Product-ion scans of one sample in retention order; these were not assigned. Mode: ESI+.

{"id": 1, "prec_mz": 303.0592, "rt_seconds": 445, "peaks": [[72.083,100],[70.067,67],[99.051,67],[126.062,67],[129.103,67],[56.049,33],[67.034,33],[84.090,33],[86.069,33],[88.029,33],[95.044,33],[97.027,33],[109.047,33],[111.050,33],[122.041,33],[123.039,33],[125.060,33],[127.044,33],[137.096,33],[151.042,33],[170.057,33],[174.072,33],[195.069,33],[205.090,33],[242.930,33],[259.168,33],[275.032,33],[300.166,33]]}

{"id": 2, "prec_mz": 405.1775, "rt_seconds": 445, "peaks": [[147.080,100],[97.031,60],[130.057,60],[70.064,40],[136.067,40],[196.066,40],[388.138,40],[72.083,20],[84.048,20],[102.061,20],[107.899,20],[150.040,20],[158.095,20],[169.050,20],[175.138,20],[178.074,20],[179.979,20],[188.845,20],[203.076,20],[206.196,20],[213.088,20],[234.921,20],[241.100,20],[245.064,20],[253.066,20],[269.852,20],[276.126,20],[290.189,20]]}

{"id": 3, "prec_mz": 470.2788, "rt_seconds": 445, "peaks": [[208.067,100],[470.281,64],[386.117,58],[84.086,49],[238.081,49],[256.093,39],[179.050,29],[226.073,29],[245.075,29],[434.138,29],[97.038,20],[112.054,20],[130.058,20],[136.062,20],[140.039,20],[152.059,20],[199.057,20],[252.043,20],[274.105,20],[311.074,20],[313.102,20],[337.242,20],[377.120,20],[416.133,20],[132.058,10],[134.063,10],[137.043,10],[146.995,10]]}

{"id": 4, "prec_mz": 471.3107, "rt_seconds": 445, "peaks": [[72.081,100],[471.309,71],[225.100,27],[208.065,12],[226.166,9],[372.240,9],[374.165,9],[453.306,9],[70.067,6],[84.086,6],[116.074,6],[169.140,6],[179.060,6],[193.106,6],[237.104,6],[273.115,6],[291.128,6],[292.084,6],[325.239,6],[387.117,6],[435.170,6],[453.180,6]]}

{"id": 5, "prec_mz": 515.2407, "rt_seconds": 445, "peaks": [[374.053,100],[471.312,100],[72.085,67],[155.088,67],[181.863,67],[247.244,67],[264.329,67],[291.121,67],[61.887,33],[64.026,33],[70.066,33],[116.848,33],[143.016,33],[169.105,33],[183.215,33],[197.926,33],[208.907,33],[212.076,33],[225.092,33],[226.168,33],[233.059,33],[235.995,33],[248.100,33],[289.998,33],[293.955,33],[302.156,33],[304.077,33],[325.229,33]]}

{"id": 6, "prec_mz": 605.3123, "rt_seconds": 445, "peaks": [[543.104,100],[605.309,98],[152.059,49],[444.057,33],[445.533,33],[476.105,33],[47.961,16],[65.019,16],[82.938,16],[86.086,16],[124.142,16],[125.915,16],[176.129,16],[182.926,16],[201.764,16],[204.095,16],[217.223,16],[229.088,16],[234.979,16],[258.121,16],[259.113,16],[267.078,16],[288.129,16],[301.053,16],[309.915,16],[318.675,16],[344.152,16],[345.909,16]]}

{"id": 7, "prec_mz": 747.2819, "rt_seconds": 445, "peaks": [[180.095,100],[444.039,13],[135.063,5],[543.104,5]]}

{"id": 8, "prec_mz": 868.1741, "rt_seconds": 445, "peaks": [[868.173,100],[180.097,40],[361.166,40],[259.097,27],[428.066,27],[72.095,13],[161.854,13],[175.996,13],[226.970,13],[228.146,13],[241.941,13],[244.268,13],[253.847,13],[270.104,13],[285.231,13],[311.101,13],[317.174,13],[327.094,13],[404.103,13],[413.700,13],[430.422,13],[437.856,13],[442.657,13],[452.116,13],[454.497,13],[459.141,13],[460.660,13],[469.416,13]]}

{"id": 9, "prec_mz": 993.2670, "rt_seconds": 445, "peaks": [[993.267,100],[646.203,10],[864.211,10],[868.463,10],[250.103,7],[464.142,7],[563.637,7],[566.192,7],[717.234,7],[868.153,7],[919.219,7],[975.252,7],[152.066,3],[160.128,3],[161.838,3],[191.798,3],[214.246,3],[226.126,3],[240.180,3],[260.218,3],[275.709,3],[291.112,3],[321.869,3],[325.264,3],[353.671,3],[446.070,3],[452.690,3],[550.891,3]]}

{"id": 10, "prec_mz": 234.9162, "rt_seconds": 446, "peaks": [[124.064,100],[123.058,57],[84.044,22],[56.051,18],[79.041,9],[83.039,9],[85.055,9],[107.036,9],[156.076,9],[42.032,4],[57.053,4],[58.066,4],[70.068,4],[77.037,4],[78.036,4],[80.050,4],[81.059,4],[84.941,4],[90.888,4],[98.064,4],[101.849,4],[103.041,4],[105.965,4],[110.072,4],[111.044,4],[118.921,4],[130.053,4],[132.069,4]]}

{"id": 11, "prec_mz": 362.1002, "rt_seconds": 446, "peaks": [[150.083,100],[124.061,4]]}

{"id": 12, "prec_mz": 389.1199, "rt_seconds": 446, "peaks": [[152.057,100],[122.075,44],[268.050,30],[150.081,18],[70.066,8],[170.073,8],[250.041,8],[101.056,5],[124.089,5],[129.063,5],[130.061,5],[166.099,5]]}

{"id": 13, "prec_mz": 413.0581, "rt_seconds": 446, "peaks": [[97.030,100],[123.061,57],[122.076,15],[83.900,10],[130.056,10],[137.067,10],[152.062,10],[184.053,10],[216.097,10],[217.099,10],[234.103,10],[256.894,10],[69.032,5],[70.067,5],[84.083,5],[97.880,5],[98.021,5],[116.102,5],[136.067,5],[143.043,5],[167.181,5],[175.013,5],[188.048,5],[207.164,5],[212.016,5],[229.000,5],[229.117,5],[236.036,5]]}

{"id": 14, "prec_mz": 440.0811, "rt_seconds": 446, "peaks": [[150.081,100],[208.065,60],[97.030,40],[283.087,40],[48.031,20],[58.996,20],[72.078,20],[95.978,20],[113.871,20],[116.064,20],[123.056,20],[124.045,20],[136.064,20],[163.829,20],[169.085,20],[181.058,20],[182.178,20],[184.156,20],[196.056,20],[204.173,20],[209.075,20],[211.149,20],[218.164,20],[234.990,20],[259.093,20],[270.312,20],[273.040,20],[291.080,20]]}

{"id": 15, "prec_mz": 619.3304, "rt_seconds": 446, "peaks": [[619.330,100],[240.143,7],[129.101,5],[239.157,5],[328.210,5],[487.903,5],[601.332,5],[72.027,2],[134.014,2],[143.065,2],[143.886,2],[150.074,2],[190.860,2],[199.181,2],[203.010,2],[205.794,2],[211.162,2],[222.139,2],[232.782,2],[246.776,2],[262.932,2],[278.141,2],[290.103,2],[324.337,2],[326.664,2],[339.219,2],[386.180,2],[426.770,2]]}

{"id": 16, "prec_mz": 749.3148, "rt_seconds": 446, "peaks": [[204.094,100],[366.148,58],[528.230,42],[619.340,18],[138.060,14],[587.237,14],[168.072,11],[222.105,11],[731.302,11],[749.320,11],[76.894,7],[126.063,7],[180.095,7],[425.206,7]]}

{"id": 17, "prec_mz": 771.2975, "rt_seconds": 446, "peaks": [[771.295,100],[303.667,4],[445.357,4],[546.039,4],[749.366,4],[154.189,2],[204.090,2],[207.095,2],[247.750,2],[290.958,2],[305.114,2],[323.163,2],[350.153,2],[366.169,2],[388.110,2],[414.171,2],[421.747,2],[426.993,2],[430.996,2],[466.032,2],[468.028,2],[479.003,2],[491.339,2],[493.762,2],[508.058,2],[518.939,2],[528.233,2],[540.885,2]]}

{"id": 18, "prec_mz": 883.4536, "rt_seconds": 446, "peaks": [[771.291,100],[883.453,97],[413.122,20],[95.051,10],[128.881,10],[167.999,10],[190.226,10],[208.874,10],[260.259,10],[288.804,10],[297.120,10],[301.033,10],[317.364,10],[322.769,10],[351.135,10],[368.353,10],[427.708,10],[427.920,10],[433.924,10],[455.690,10],[469.762,10],[505.779,10],[610.211,10],[613.618,10],[622.383,10],[650.393,10],[706.527,10],[712.344,10]]}

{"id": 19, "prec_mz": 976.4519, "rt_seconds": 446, "peaks": [[976.445,100],[883.453,12],[449.236,8],[528.204,8],[759.239,8],[203.789,4],[204.102,4],[207.265,4],[211.004,4],[241.766,4],[242.275,4],[242.735,4],[254.146,4],[272.061,4],[273.912,4],[274.939,4],[283.281,4],[286.083,4],[304.255,4],[327.696,4],[343.719,4],[355.271,4],[502.693,4],[514.043,4],[526.709,4],[541.163,4],[549.562,4],[598.062,4]]}

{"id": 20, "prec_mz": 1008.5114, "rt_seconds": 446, "peaks": [[976.449,100],[317.171,50],[469.226,50],[662.842,50],[746.695,50],[896.542,50],[242.000,25],[274.152,25],[275.006,25],[309.163,25],[341.041,25],[348.226,25],[350.740,25],[376.694,25],[384.387,25],[412.340,25],[414.074,25],[420.213,25],[426.134,25],[442.893,25],[457.215,25],[493.478,25],[506.665,25],[510.338,25],[518.670,25],[528.165,25],[548.350,25],[551.662,25]]}

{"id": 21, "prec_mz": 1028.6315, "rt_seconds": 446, "peaks": [[394.225,100],[614.300,100],[680.334,100],[737.346,100],[785.595,100],[857.439,100],[872.663,100],[888.456,100],[931.019,100],[204.066,50],[212.112,50],[215.045,50],[217.057,50],[256.221,50],[294.063,50],[297.149,50],[298.352,50],[318.251,50],[322.343,50],[323.386,50],[325.124,50],[528.517,50],[546.147,50],[550.274,50],[550.788,50],[672.367,50],[676.352,50],[678.312,50]]}

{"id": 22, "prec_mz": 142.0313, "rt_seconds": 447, "peaks": [[44.052,100]]}

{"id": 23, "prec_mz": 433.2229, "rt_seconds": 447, "peaks": [[123.059,100],[433.227,39],[97.034,16],[112.088,16],[175.132,16],[304.176,16],[415.221,16],[419.706,16],[118.869,8],[122.079,8],[129.069,8],[130.098,8],[137.066,8],[158.102,8],[171.037,8],[184.990,8],[189.177,8],[190.146,8],[204.092,8],[209.763,8],[223.019,8],[228.004,8],[231.100,8],[233.164,8],[241.089,8],[246.908,8],[252.886,8],[253.282,8]]}

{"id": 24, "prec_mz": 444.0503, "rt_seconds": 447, "peaks": [[152.062,100],[97.031,5],[135.033,5],[264.123,5]]}

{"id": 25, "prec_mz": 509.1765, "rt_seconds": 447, "peaks": [[174.077,100],[152.062,91],[344.097,56],[233.069,42],[137.067,28],[156.074,28],[162.031,28],[179.057,28],[184.081,28],[287.826,28],[308.101,28],[362.122,28],[434.126,28],[123.881,14],[128.903,14],[129.069,14],[136.064,14],[144.156,14],[165.188,14],[168.043,14],[189.032,14],[206.103,14],[214.110,14],[230.269,14],[233.230,14],[236.984,14],[239.992,14],[241.980,14]]}

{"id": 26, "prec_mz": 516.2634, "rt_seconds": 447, "peaks": [[401.240,100],[86.096,18],[127.086,18],[136.065,18],[175.128,18],[158.072,9],[159.073,9],[161.166,9],[170.062,9],[171.024,9],[174.088,9],[203.262,9],[206.169,9],[224.747,9],[225.036,9],[233.067,9],[234.111,9],[234.742,9],[247.054,9],[297.837,9],[308.098,9],[318.117,9],[320.994,9],[324.134,9],[330.687,9],[344.107,9],[348.079,9],[358.659,9]]}

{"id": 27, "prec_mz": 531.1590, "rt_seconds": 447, "peaks": [[184.077,100],[105.003,8],[162.004,8],[233.072,8],[297.243,8],[330.081,8],[348.084,8],[362.084,8],[418.101,8],[487.260,8],[516.275,8],[129.101,4],[140.018,4],[145.972,4],[194.022,4],[195.930,4],[209.110,4],[221.908,4],[223.920,4],[231.048,4],[241.086,4],[261.868,4],[267.125,4],[269.236,4],[282.982,4],[315.835,4],[323.704,4],[332.863,4]]}

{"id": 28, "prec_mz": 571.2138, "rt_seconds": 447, "peaks": [[295.098,100],[184.077,11],[509.106,11],[245.248,7],[259.099,7],[542.307,7]]}

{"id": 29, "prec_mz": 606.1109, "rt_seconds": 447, "peaks": [[152.062,100],[444.044,47],[295.105,5]]}

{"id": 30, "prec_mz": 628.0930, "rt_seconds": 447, "peaks": [[314.967,100],[466.032,84],[444.050,75],[152.057,60],[174.042,45],[200.936,45],[296.962,45],[351.980,30],[415.378,30],[535.320,30],[588.081,30],[60.083,15],[127.981,15],[137.987,15],[142.008,15],[143.036,15],[180.016,15],[192.961,15],[199.167,15],[212.272,15],[213.787,15],[225.057,15],[229.009,15],[247.306,15],[274.093,15],[289.064,15],[297.691,15],[305.170,15]]}

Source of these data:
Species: Homo sapiens
MS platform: ABI Sciex 6600 TripleTOF
Sample: genotype: YEATS7 knockdown; strain: MCF-7; material: breast cancer cells; sample source: MCF-7 cell
Title: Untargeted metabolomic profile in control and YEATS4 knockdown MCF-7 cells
